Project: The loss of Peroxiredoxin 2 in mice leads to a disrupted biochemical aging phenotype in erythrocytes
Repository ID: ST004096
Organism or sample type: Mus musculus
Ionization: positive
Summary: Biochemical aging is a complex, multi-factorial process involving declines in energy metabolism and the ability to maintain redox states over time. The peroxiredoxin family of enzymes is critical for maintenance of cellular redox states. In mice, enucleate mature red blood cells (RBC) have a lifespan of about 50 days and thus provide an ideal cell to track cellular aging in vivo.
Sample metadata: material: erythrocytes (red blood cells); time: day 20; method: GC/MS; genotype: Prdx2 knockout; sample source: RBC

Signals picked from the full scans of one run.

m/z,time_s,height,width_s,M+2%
205.8,1009,2.4e5,2,-
165.1,1009,6.6e4,1,-
95.2,1009,7.5e4,1,-
177.1,1010,9.6e4,5,-
197.3,1010,6.0e4,1,-
401.2,1010,7.2e4,1,-
295.0,1010,6.5e4,4,-
205.2,1010,1.9e5,4,-
163.0,1010,7.6e4,1,-
96.7,1010,6.4e4,4,-
203.5,1011,9.3e4,2,-
134.2,1011,7.8e4,1,-
131.0,1011,7.7e4,9,-
59.1,1011,9.0e4,11,-
315.1,1011,6.6e4,1,-
219.1,1011,6.1e4,2,-
72.2,1012,2.2e5,2,-
430.2,1012,9.1e4,8,-
176.4,1012,7.2e4,1,-
145.7,1012,6.4e4,2,-
78.0,1012,6.0e4,1,-
340.1,1013,8.4e4,2,-
266.3,1013,7.8e4,3,-
279.8,1013,6.0e4,3,-
134.9,1013,6.7e4,2,-
145.2,1013,6.4e4,2,-
204.7,1014,1.2e5,4,-
295.3,1014,6.2e4,3,-
55.1,1014,5.9e4,5,-
343.0,1014,2.1e5,2,10
415.1,1014,1.1e5,3,-
189.2,1014,6.0e4,1,-
192.1,1015,1.0e5,3,-
77.0,1015,7.8e4,4,-
357.2,1015,7.3e4,2,-
163.0,1015,8.7e4,4,-
179.1,1015,6.0e4,2,-
95.7,1015,1.6e5,1,-
253.1,1015,6.8e4,4,-
327.9,1016,7.3e4,2,-
